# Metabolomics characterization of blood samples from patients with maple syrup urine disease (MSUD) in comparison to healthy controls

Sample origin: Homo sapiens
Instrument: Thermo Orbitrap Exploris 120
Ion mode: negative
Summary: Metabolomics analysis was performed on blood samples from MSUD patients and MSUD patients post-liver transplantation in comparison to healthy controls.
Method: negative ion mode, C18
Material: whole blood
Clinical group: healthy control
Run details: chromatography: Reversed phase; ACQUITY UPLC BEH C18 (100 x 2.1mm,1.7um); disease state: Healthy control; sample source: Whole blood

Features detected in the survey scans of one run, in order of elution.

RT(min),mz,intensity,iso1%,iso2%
0.58,347.0031,3.5e5,-,-
0.58,296.9526,2.9e5,-,-
0.58,131.0462,2.8e5,-,-
0.58,168.9908,2.0e5,-,-
0.58,258.7642,1.9e5,-,-
0.58,318.7201,1.9e5,-,-
0.58,290.8794,1.7e5,-,-
0.58,154.9283,1.7e5,-,-
0.58,314.7257,1.4e5,-,-
0.58,388.9845,1.3e5,-,-
0.58,298.7518,1.2e5,-,-
0.58,98.9391,1.1e5,-,-
0.58,510.8780,1.0e5,-,-
0.58,532.9249,9.8e4,-,-
0.58,428.8751,9.7e4,-,-
0.58,367.9897,9.6e4,-,-
0.58,466.9989,9.1e4,-,-
0.59,306.9815,4.3e5,-,-
0.59,459.8895,2.0e5,-,-
0.59,242.7902,1.6e5,-,-
0.59,218.9945,1.5e5,-,-
0.59,266.8347,1.3e5,-,-
0.59,280.9787,1.0e5,-,-
0.59,334.6943,1.0e5,-,-
0.59,265.9554,9.5e4,-,-
0.59,191.0561,8.9e4,-,-
0.59,517.8481,7.8e4,-,-
0.59,278.9864,7.0e4,-,-
0.59,350.7962,6.9e4,-,-
0.59,180.9310,5.5e4,-,-
0.59,165.0404,3.2e5,-,-
0.59,115.9207,2.9e5,-,-
0.59,135.0299,1.9e5,-,-
0.59,101.9338,1.9e5,-,-
0.59,132.0302,1.7e5,-,-
0.59,396.9270,1.5e5,-,-
0.59,182.8345,1.4e5,-,-
0.59,168.0244,1.1e5,-,-
0.59,136.0265,8.9e4,-,-
0.59,248.8637,8.0e4,-,-
0.59,255.0722,7.8e4,-,-
0.59,186.0456,6.0e4,-,-
0.60,403.0002,1.9e5,-,-
0.60,386.9606,1.3e5,-,-
0.60,219.0455,1.1e5,-,-
0.60,212.0904,7.6e5,-,-
0.60,217.0484,2.7e5,-,-
0.60,134.8947,1.7e5,-,-
0.60,212.9271,1.1e5,-,-
0.60,134.0472,1.1e5,-,-
0.60,232.9207,7.8e4,-,-
0.60,392.9375,7.5e4,-,-
0.60,292.8377,6.5e4,-,-
0.60,204.0199,4.0e5,-,-
0.60,131.0907,3.2e5,-,-
0.60,187.0419,2.4e5,-,-
0.60,324.7934,1.3e5,-,-
0.60,362.1093,1.3e5,-,-
0.60,197.0222,7.3e4,-,-
0.60,75.0087,7.3e4,-,-
0.61,188.0459,3.9e5,-,-
0.61,171.9469,2.3e5,-,-
0.61,206.0169,1.4e5,-,-
0.61,190.0430,1.2e5,-,-
0.61,89.0261,9.1e4,-,-
0.61,117.9758,7.1e4,-,-
0.61,243.0753,5.9e4,-,-
0.61,246.8714,5.9e4,-,-
0.61,78.9590,1.5e5,-,-
0.61,295.1034,1.2e5,-,-
0.61,186.8869,1.1e5,-,-
0.61,213.0938,9.3e4,-,-
0.61,96.0203,8.2e4,-,-
0.61,198.0408,5.9e4,-,-
0.62,276.0773,1.9e5,-,-
0.62,141.0216,8.6e4,-,-
0.62,130.0510,7.7e4,-,-
0.62,325.1618,5.4e4,-,-
0.62,296.0518,5.2e4,-,-
0.62,332.9530,1.4e5,-,-
0.62,242.0518,1.4e5,-,-
0.62,368.8931,9.7e4,-,-
0.62,182.0457,7.3e4,-,-
0.62,212.9285,6.7e4,-,-
0.62,334.9485,5.5e4,-,-
0.62,201.0575,5.5e4,-,-
0.63,210.9313,2.9e5,-,-
0.63,213.9262,1.4e5,-,-
0.63,110.9000,1.0e5,-,-
0.63,414.9561,6.9e4,-,-
0.63,221.0667,6.4e4,-,-
0.63,163.0375,5.8e4,-,-
0.63,230.8401,5.6e4,-,-
0.63,113.0244,4.6e5,-,-
0.63,163.8403,5.9e4,-,-
0.63,378.9218,5.8e4,-,-
0.63,125.0179,5.4e4,-,-
0.63,415.9537,5.2e4,-,-
0.64,366.1089,3.6e5,15,51
0.64,211.9292,3.1e5,-,-
0.64,316.9789,1.2e5,-,-
0.64,118.0159,1.0e5,-,-
0.64,294.9604,7.3e4,-,-
0.64,84.9907,5.6e4,-,-
0.64,194.9887,5.2e4,-,-
0.64,88.0404,5.1e5,-,-
0.64,187.8848,8.8e4,-,-
0.64,186.0174,5.9e4,-,-
0.64,318.9745,5.7e4,-,-
0.65,87.0087,4.9e5,-,-
0.65,74.9619,6.1e4,-,-
0.65,302.9633,5.8e4,-,-
0.65,198.0748,4.4e5,9,-
0.65,138.0560,3.2e5,-,-
0.65,99.0064,2.0e5,-,-
0.65,317.9768,1.7e5,-,-
0.65,165.8373,6.6e4,-,-
0.65,189.8818,6.3e4,-,-
0.65,238.0391,5.7e4,-,-
0.65,164.0716,2.7e5,-,-
0.65,218.1033,1.9e5,-,-
0.65,333.9508,1.5e5,-,-
0.65,420.1446,1.0e5,-,-
0.65,262.0697,8.3e4,-,-
0.65,98.9668,8.0e4,-,-
0.65,303.9612,7.9e4,-,-
0.65,264.0280,7.8e4,-,-
0.65,319.9351,5.6e4,-,-
0.66,120.0316,4.4e5,-,-
0.66,187.0976,3.8e5,11,-
0.66,148.0438,2.8e5,-,-
0.66,373.2093,2.4e5,19,-
0.66,182.0458,1.1e5,-,-
0.66,152.0717,6.5e4,-,-
0.66,177.9682,6.8e5,-,-
0.66,71.0139,5.4e5,-,-
0.66,138.0561,4.8e5,7,-
0.66,115.0401,3.5e5,-,-
0.66,143.0714,1.9e5,-,-
0.66,181.0506,9.8e4,-,-
0.66,157.9010,8.4e4,-,-
0.67,130.9442,7.2e5,-,-
0.67,136.8917,6.0e5,-,-
0.67,278.9814,2.8e5,-,-
0.67,190.0544,1.7e5,-,-
0.67,359.1249,1.1e5,-,-
0.67,177.0227,7.3e4,-,-
0.67,137.8919,7.2e4,-,-
0.67,229.0578,6.4e4,-,-
0.67,159.9392,4.2e5,-,-
0.67,117.9287,3.0e5,-,-
0.67,281.9712,1.2e5,-,-
0.67,418.1290,9.0e4,-,-
0.67,121.0295,7.2e4,-,-
0.67,254.0671,5.5e4,-,-
0.67,292.0338,5.2e4,-,-
0.68,114.9341,1.6e5,-,-
0.68,164.0717,5.3e5,-,-
0.68,225.1245,3.7e5,-,-
0.68,307.0473,2.0e5,-,-
0.68,293.0317,9.0e4,-,-
0.69,159.9392,4.6e5,-,-
0.69,93.0207,2.2e5,-,-
0.69,135.8948,2.2e5,-,-
0.69,194.9059,1.2e5,-,-
0.69,306.0494,1.2e5,-,-
0.69,200.8589,1.1e5,-,-
0.69,237.9165,7.8e4,-,-
0.69,272.0991,6.2e4,-,-
0.69,239.9127,5.2e4,-,-
0.69,216.8538,5.4e5,-,-
0.69,238.9128,3.0e5,-,-
0.69,161.9356,1.9e5,16,-
0.69,187.0099,6.3e5,5,18
0.69,174.9547,3.4e5,-,-
0.69,114.9341,2.1e5,-,-
0.70,136.8919,4.7e5,-,-
0.70,118.9269,1.3e5,-,-
0.70,376.9875,5.2e4,-,-
0.71,117.9287,4.9e5,-,-
0.71,189.0074,9.2e4,-,-
0.72,127.0013,2.9e5,-,-
0.72,147.9588,1.4e5,-,-
0.72,174.9547,3.8e5,-,-
0.73,159.9392,4.2e5,-,-
0.73,156.9911,3.5e5,-,-
0.73,114.9341,2.2e5,-,-
0.74,120.0316,4.5e5,-,-
0.75,78.9189,7.6e5,-,-
0.75,159.9392,4.0e5,-,-
0.75,217.8539,2.0e5,-,-
0.75,142.9250,7.0e4,-,-
0.76,120.0316,4.4e5,-,-
0.76,164.0717,3.4e5,-,-
0.76,237.9715,7.4e4,-,-
0.76,178.9658,7.2e4,-,-
0.77,160.0378,2.3e5,-,-
0.78,89.0244,3.6e5,-,-
0.78,176.9703,1.8e5,-,-
0.78,147.9588,1.3e5,-,-
